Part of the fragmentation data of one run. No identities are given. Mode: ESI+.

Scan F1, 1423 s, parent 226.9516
90.977,999
162.992,104
172.988,52

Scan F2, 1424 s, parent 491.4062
489.428,6
491.407,999

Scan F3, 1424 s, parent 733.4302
431.185,153
432.191,97
433.237,162
445.200,151
446.206,103
447.216,78
459.216,123
460.223,131
461.231,143
733.431,999

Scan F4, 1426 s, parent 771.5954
90.977,100
226.951,206
362.925,69
771.595,999

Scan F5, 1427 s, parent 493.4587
491.407,999
491.442,51
493.459,988

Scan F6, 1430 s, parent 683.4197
613.480,19
683.419,999

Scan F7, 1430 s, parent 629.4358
90.976,114
561.449,999
562.451,373
563.454,76
627.528,55
627.568,24

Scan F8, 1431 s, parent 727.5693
683.419,45
684.422,426
685.425,144
686.428,22
727.568,999

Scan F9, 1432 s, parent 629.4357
90.977,170
561.449,999
562.452,347
563.455,62
627.533,39

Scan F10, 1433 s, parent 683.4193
683.419,999
683.542,27

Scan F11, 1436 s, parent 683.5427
595.375,83
596.378,42
613.479,48
614.482,16
621.427,33
636.450,149
637.454,90
683.542,999

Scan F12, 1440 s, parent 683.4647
432.300,58
595.376,543
596.379,299
597.384,50
613.479,71
621.427,197
622.433,88
636.451,999
637.455,538
638.454,106

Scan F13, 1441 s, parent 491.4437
235.167,49
489.428,113
491.443,999

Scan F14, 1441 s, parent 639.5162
639.409,25
639.516,999

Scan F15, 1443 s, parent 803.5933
803.594,999

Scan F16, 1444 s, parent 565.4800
90.977,37
95.086,18
105.070,18
119.085,22
226.951,162
281.209,512
282.212,95
565.480,999

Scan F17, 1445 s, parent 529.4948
527.479,127
529.495,999

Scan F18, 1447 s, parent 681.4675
90.977,81
595.374,78
613.479,999
614.482,414
615.488,61
636.449,131

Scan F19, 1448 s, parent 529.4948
527.478,221
529.494,999

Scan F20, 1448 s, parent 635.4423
226.951,26
228.112,15
243.136,53
578.371,11
605.396,116
606.400,51
607.400,12
633.454,15
633.539,11
635.442,999

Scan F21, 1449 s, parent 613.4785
611.536,167
613.479,999

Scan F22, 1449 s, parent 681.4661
90.977,85
595.374,73
613.479,999
614.482,420
615.486,92
636.451,193
637.454,86

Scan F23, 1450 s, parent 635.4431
226.952,11
228.112,20
243.136,54
244.139,9
563.349,9
577.365,11
605.396,108
606.400,50
620.421,11
635.443,999

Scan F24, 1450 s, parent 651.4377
523.281,21
524.284,7
537.298,11
538.304,14
594.367,7
649.448,6
651.437,999

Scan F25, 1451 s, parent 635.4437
228.112,25
243.136,51
577.366,10
578.371,9
579.380,10
605.397,135
606.400,60
607.403,13
620.419,15
635.443,999

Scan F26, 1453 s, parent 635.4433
226.951,8
228.112,21
243.136,52
577.363,10
579.380,11
605.396,121
606.399,54
607.402,12
620.420,12
635.443,999

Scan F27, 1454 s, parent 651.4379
523.282,24
524.284,11
538.304,14
649.448,10
651.438,999

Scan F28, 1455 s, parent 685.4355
685.436,999
685.799,10

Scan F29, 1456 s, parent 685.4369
685.436,999
685.803,11

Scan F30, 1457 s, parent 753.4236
94.065,111
495.293,28
497.309,20
685.436,999
686.440,469
687.442,119
751.534,503

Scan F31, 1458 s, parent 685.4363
685.436,999
685.793,10

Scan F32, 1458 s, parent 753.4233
88.112,25
94.065,105
685.435,999
686.439,443
687.442,120
751.533,546

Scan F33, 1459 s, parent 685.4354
685.436,999
685.795,9

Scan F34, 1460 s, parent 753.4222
88.112,25
94.065,108
685.436,999
686.439,427
687.442,121
751.533,393

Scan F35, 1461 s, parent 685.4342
685.435,999
685.793,9

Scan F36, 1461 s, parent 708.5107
251.047,191
327.078,999
328.082,220
383.142,242
495.266,163
551.328,380
607.391,796
608.395,372
663.453,865
664.457,426

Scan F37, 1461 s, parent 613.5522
611.535,129
613.552,999

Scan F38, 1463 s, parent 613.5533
611.536,222
613.553,999

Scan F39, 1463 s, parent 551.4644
267.193,24
551.465,999

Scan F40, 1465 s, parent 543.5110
283.264,49
541.496,321
543.511,999

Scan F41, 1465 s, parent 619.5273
323.256,134
617.512,36
617.550,45
619.527,999

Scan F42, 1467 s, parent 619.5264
323.256,137
324.261,27
617.548,26
619.527,999

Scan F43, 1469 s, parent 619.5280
323.256,167
617.547,41
619.527,999

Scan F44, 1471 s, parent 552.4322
105.070,775
119.086,758
121.101,685
205.159,999
550.490,729

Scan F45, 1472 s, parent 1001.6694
1001.669,999

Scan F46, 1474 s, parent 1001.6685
1001.669,999

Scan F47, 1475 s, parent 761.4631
419.223,66
431.186,129
433.238,129
445.203,148
446.209,136
447.216,89
459.216,87
460.225,145
461.232,126
761.464,999

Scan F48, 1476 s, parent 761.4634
431.186,101
432.192,60
433.237,115
445.202,140
446.208,112
447.215,82
459.218,75
460.225,143
461.232,115
761.462,999

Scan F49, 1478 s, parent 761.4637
431.187,107
432.192,60
433.238,115
445.202,149
446.208,107
447.217,93
459.218,82
460.225,135
461.232,115
761.464,999

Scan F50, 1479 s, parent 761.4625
431.187,145
432.192,83
433.238,153
445.202,201
446.208,149
447.217,111
459.218,104
460.225,187
461.232,154
761.464,999

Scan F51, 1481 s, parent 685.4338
683.593,11
685.434,999

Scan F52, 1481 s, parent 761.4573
431.186,115
432.191,65
433.238,130
445.202,175
446.208,123
447.216,105
459.218,92
460.224,158
461.231,133
761.463,999

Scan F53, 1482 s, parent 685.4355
683.592,8
685.435,999

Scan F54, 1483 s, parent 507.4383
505.460,25
507.438,999

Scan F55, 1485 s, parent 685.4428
683.592,36
685.435,999

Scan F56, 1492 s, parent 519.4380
517.370,114
517.459,39
519.438,999

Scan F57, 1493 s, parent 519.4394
517.371,53
519.439,999

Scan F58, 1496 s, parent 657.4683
90.977,82
589.480,999
590.484,385
591.489,64
655.567,69

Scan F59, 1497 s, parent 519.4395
517.370,71
519.437,999

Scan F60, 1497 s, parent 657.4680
90.976,93
589.479,999
590.483,376
591.487,115
655.560,43

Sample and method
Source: Pseudo-nitzschia multistriata
Instrument: Bruker Daltonics maXis series
Sample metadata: material: cell pellet endo-metabolites; medium: artificial sea water
Title: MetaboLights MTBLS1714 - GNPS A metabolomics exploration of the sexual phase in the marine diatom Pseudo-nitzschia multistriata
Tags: GNPS Metabolomics MetaboLights
Accession: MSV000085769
